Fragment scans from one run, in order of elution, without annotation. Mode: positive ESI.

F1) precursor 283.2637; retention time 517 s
104.1087	100
109.1037	38
111.0873	32
118.9184	30
121.0964	27
125.0986	32
136.9306	48
148.9644	32
153.1264	28
154.9439	66
163.1537	30
172.9559	43
180.9562	42
184.0764	96
185.1585	30
198.9691	27
216.9767	46
228.9838	57
241.1064	41
246.9915	72
249.2615	27
265.2509	27

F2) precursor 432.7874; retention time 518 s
80.9518	4
112.9908	4
132.0969	4
136.9327	6
140.0665	4
149.0340	4
166.0560	5
184.0745	15
198.9721	7
203.1751	4
216.9789	5
228.9798	7
240.0975	7
263.1605	3
263.7884	3
273.0315	4
282.1654	4
291.1652	5
294.1140	4
300.1739	3
302.2862	4
303.1800	9
321.1827	3
345.1731	4
357.2289	4
358.2382	3
359.2116	4
359.2527	10
360.2574	4
366.2998	6
405.4731	5
409.7833	4
413.3080	3
430.3154	25
432.7889	100

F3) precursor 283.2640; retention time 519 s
91.0581	38
97.1022	34
104.1096	98
112.9931	49
125.0016	47
131.0019	62
135.1163	32
136.9302	100
139.0327	86
140.0869	27
149.1386	32
154.9392	67
158.0326	38
162.9493	38
164.0196	35
167.0437	40
172.9556	60
184.0749	40
188.9240	28
197.0539	28
228.9759	89
243.8198	29

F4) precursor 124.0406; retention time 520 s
123.0597	12
124.0400	100
124.0864	47
124.3881	3

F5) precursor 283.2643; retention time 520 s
88.0444	40
100.9239	29
104.1098	87
106.0570	38
112.9911	41
118.9235	96
124.9979	58
127.1210	48
131.0010	58
135.9255	31
149.0388	35
149.1366	25
153.1252	43
154.9438	50
157.1180	31
162.9435	41
167.0479	71
172.9556	47
179.1805	30
180.9569	24
181.1972	23
182.9755	23
184.0747	100
192.9585	61
213.9783	25
228.9823	29
247.1362	31
265.2481	55
270.1441	25
271.9832	23
276.0502	26
280.3180	31

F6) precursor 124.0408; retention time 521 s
83.0527	5
84.9583	7
124.0408	100

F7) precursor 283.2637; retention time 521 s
93.0765	18
104.1078	20
112.9942	15
115.0770	19
115.9794	21
118.9184	19
125.0021	44
136.9323	29
158.0381	16
162.9504	24
162.9764	20
172.9530	53
184.0770	100
190.9568	22
198.9628	31
210.9783	28
229.0563	16
241.1241	23
245.0581	18
246.9882	25
247.2413	23

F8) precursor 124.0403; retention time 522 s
84.9636	8
122.0194	7
124.0394	100

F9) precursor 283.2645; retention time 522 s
75.0307	48
81.0719	33
84.0921	49
86.0979	74
104.1072	29
105.1110	48
118.9152	38
121.1034	38
126.0170	51
136.9302	38
139.0303	38
149.0134	75
151.0587	33
154.9436	33
157.1299	30
162.9257	30
162.9430	32
163.1463	54
167.0519	54
168.0450	48
168.1503	33
176.0456	46
180.9591	45
184.0730	84
190.9647	48
195.1739	57
210.9693	100
224.1017	32
230.9654	39
240.1020	59
247.2382	42
271.8545	46

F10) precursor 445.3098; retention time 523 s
84.0764	17
137.1312	28
154.9417	18
158.0431	19
162.9451	16
169.1975	20
182.9549	22
184.0742	47
198.9412	16
228.2283	16
229.1840	18
230.0895	21
240.0353	18
275.1620	19
285.2026	23
287.3153	17
291.1573	25
294.1812	18
307.1841	22
311.1933	24
324.2904	100
325.2973	40
341.2364	21
359.2481	53
375.2135	18
377.2647	28
397.7061	17
416.2146	18
433.1877	17
442.7621	23
443.3061	39
443.3964	16
445.3087	76

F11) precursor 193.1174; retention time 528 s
90.9500	25
120.0759	33
131.0033	49
135.0457	100
135.1189	31
148.9977	36
149.0206	45
152.0925	48
167.0241	43

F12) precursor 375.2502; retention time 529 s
154.9753	4
162.1367	4
163.1483	7
175.9952	2
183.1192	7
206.1930	4
233.0704	4
236.1397	7
279.2041	9
287.0055	4
303.1816	5
311.1834	5
311.2661	7
323.1012	6
331.2160	6
332.0316	3
333.3205	5
345.7239	8
352.6866	6
359.2141	5
373.2498	5
373.2824	5
373.3136	3
375.2493	100

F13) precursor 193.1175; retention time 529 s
107.0753	33
135.0423	82
137.1308	24
148.9723	60
149.0113	100
151.0876	40
167.0290	84
177.0363	54
177.1582	37

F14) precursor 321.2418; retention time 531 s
84.0821	18
89.0596	8
117.0737	10
121.0298	18
136.9333	12
151.0920	10
167.0460	18
175.0025	11
190.9659	9
203.1419	14
207.1404	9
216.9733	8
229.0697	7
258.0044	7
276.2155	13
279.2272	7
289.0881	10
296.0426	12
301.2275	14
305.2452	8
311.1886	21
319.2273	40
321.2416	100

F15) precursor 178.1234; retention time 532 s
119.0500	10
120.0548	13
135.0832	11
136.0641	18
150.0140	17
161.0669	17
163.0075	6
178.1215	100

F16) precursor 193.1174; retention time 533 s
107.0514	71
107.0879	89
120.0816	71
123.1234	80
131.0019	57
135.0379	69
144.0975	74
146.9727	80
148.1113	49
149.0109	83
156.0835	66
164.9856	49
168.0314	100
168.9678	66

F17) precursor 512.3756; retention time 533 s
75.0479	2
85.1029	2
104.1087	13
112.0296	3
131.0094	2
149.0095	3
184.0761	5
193.1166	4
219.2100	5
223.0503	3
230.1374	18
237.2297	2
251.1431	2
293.1809	6
294.1848	3
304.9233	2
311.1903	19
312.1941	8
329.1981	5
330.2058	6
341.3032	3
348.1697	2
348.2429	100
348.7440	34
349.2442	6
349.7469	4
350.7372	2
352.2555	2
369.2370	2
369.3457	2
462.2769	2
463.2719	2
509.3306	2
510.3362	2
510.3938	29
512.3764	16

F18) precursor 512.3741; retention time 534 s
96.0869	4
104.1087	10
119.0314	5
121.1054	6
124.9996	4
131.0034	7
142.0280	11
172.9487	6
184.0673	7
223.0491	14
230.1345	19
277.1398	5
293.1713	5
311.1862	20
311.2504	5
313.2054	4
322.3166	5
329.2005	10
341.3037	12
342.3120	7
347.7400	6
348.2433	100
348.7468	39
352.2393	4
368.7549	7
369.2606	4
385.2241	5
390.3063	4
397.2872	4
449.2027	4
449.2503	4
462.2682	6
508.3517	4
509.3550	6
510.3895	37
510.5564	5

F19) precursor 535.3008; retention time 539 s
86.0955	3
104.1091	22
125.0009	6
126.0245	2
176.9910	6
181.1602	2
184.0739	100
185.0775	5
195.0030	18
221.1258	2
246.9901	2
249.1763	2
251.0177	2
258.1152	6
269.0410	4
337.2442	2
341.1950	2
341.2698	2
341.3069	7
342.3116	4
355.3209	5
380.2055	2
412.2250	2
443.2544	9
461.2632	3
461.2947	4
488.7281	2
504.5618	2
517.2981	4
521.3917	4
529.8547	2
532.3646	3
532.3937	2
532.9644	2
533.3542	2
535.2998	100

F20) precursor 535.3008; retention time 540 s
86.0988	4
104.1091	17
112.1083	2
123.1182	1
125.0007	8
176.9944	8
182.9813	1
184.0752	67
185.0771	3
195.0031	27
235.1355	2
258.1109	5
265.2494	2
269.0367	3
271.0362	2
312.3284	1
341.3038	11
355.3183	5
362.1458	2
368.3271	2
379.2393	1
394.3349	2
398.7075	1
412.1024	2
443.2503	5
444.2532	2
461.2904	1
462.3149	2
468.2229	1
470.8187	1
477.2011	2
512.0151	1
520.3768	5
529.2344	2
532.2925	2
535.3015	100

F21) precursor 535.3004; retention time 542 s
86.0995	6
104.1091	15
123.1181	3
125.0010	5
153.0412	3
163.0199	3
166.0685	3
176.9930	11
184.0740	79
193.1189	3
195.0029	34
258.1101	5
269.0327	3
337.2037	4
341.3047	23
342.2080	3
342.3121	8
355.3194	6
361.2547	4
362.2486	3
362.7619	3
367.3208	4
371.2546	4
386.3261	3
390.2862	5
443.2487	5
444.2590	3
461.2557	4
462.2665	3
476.7593	3
520.3863	4
521.3796	3
532.3592	5
532.3929	4
533.2898	4
535.3028	100

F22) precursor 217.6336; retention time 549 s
81.0721	14
83.0883	4
92.9889	4
95.0877	15
98.9717	3
99.0840	3
100.9914	3
115.9166	6
119.0023	8
119.0886	7
123.1137	5
130.9744	3
131.0018	28
132.0084	3
132.0852	3
133.1017	4
135.1138	5
137.1290	8
149.0144	51
149.8497	5
150.0139	10
153.9939	4
161.1339	4
163.8882	4
167.0224	45
169.0964	6
183.1178	4
185.0364	3
190.0321	4
192.1352	7
197.0788	7
197.1199	100
202.1020	5
205.0864	4
206.1265	98
207.1291	10

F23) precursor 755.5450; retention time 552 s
131.0046	3
147.1168	3
149.0126	2
184.0732	5
197.1168	2
209.1216	6
221.1186	7
255.1464	1
319.1925	2
337.2048	6
337.2703	2
367.1884	3
374.2578	7
374.7601	6
375.2592	2
377.2670	30
378.2705	6
379.2708	2
386.2606	9
386.7582	2
398.2577	22
398.7618	8
399.2632	4
401.2668	100
402.2709	20
403.2704	5
551.9026	1
563.3966	3
563.9044	2
564.4135	2
575.4011	10
575.9016	11
576.4018	6
576.9019	2
734.5088	1
752.5173	2

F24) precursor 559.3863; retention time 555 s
95.0861	11
109.1036	10
112.0269	10
130.9990	15
149.1308	21
172.0966	12
174.0559	12
209.1236	23
218.1228	12
225.9497	10
231.1548	14
243.0130	12
245.2270	25
263.2390	55
267.1432	10
297.1139	10
335.1656	84
337.2707	21
361.2130	10
374.2084	19
374.2632	21
380.2555	17
381.7533	46
382.2469	62
382.7459	21
383.2463	100
383.7473	84
384.2493	19
384.7465	29
385.2444	16
386.2638	75
409.2082	62
410.2047	13
411.1778	14
412.2115	14
501.3034	15

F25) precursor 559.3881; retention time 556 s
121.1020	32
123.1205	17
135.1156	18
161.1317	17
167.0327	23
209.1201	42
211.1072	15
245.2241	26
263.2386	64
264.2430	15
335.1694	48
336.1736	18
337.1797	21
337.2791	26
343.1927	18
351.1571	17
353.1780	22
355.2305	16
369.2211	25
374.2669	23
380.2611	18
381.2431	14
381.7573	29
382.2455	90
382.7491	48
383.2419	48
383.7489	15
384.2459	32
384.7469	29
386.2576	69
386.7595	54
387.2618	16
408.2121	21
409.2029	100
526.8371	15
557.3350	32

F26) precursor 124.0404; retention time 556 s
80.0537	4
108.0431	4
124.0402	100

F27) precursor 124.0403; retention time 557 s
80.0469	5
124.0401	100

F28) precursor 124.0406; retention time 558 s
78.0360	4
80.0518	5
83.0633	8
106.0275	5
124.0402	100

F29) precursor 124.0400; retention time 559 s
82.0650	7
124.0404	100

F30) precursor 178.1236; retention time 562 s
91.0530	6
119.0506	6
121.0627	8
122.0344	7
153.9378	3
169.9154	4
178.1252	100

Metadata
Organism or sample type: Mus musculus
Instrument: maXis
Preparation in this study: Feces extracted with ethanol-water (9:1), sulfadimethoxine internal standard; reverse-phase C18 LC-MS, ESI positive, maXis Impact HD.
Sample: antibiotics: none; health: SI, NASH, obese, CD8KO; time: 11 months; method: reverse phase C18, ESI positive, maXis Impact HD; strain: C57Bl/6; genotype: Cd8a knockout; extract: ethanol-water (9:1); material: feces; treatment: high-fat diet
Data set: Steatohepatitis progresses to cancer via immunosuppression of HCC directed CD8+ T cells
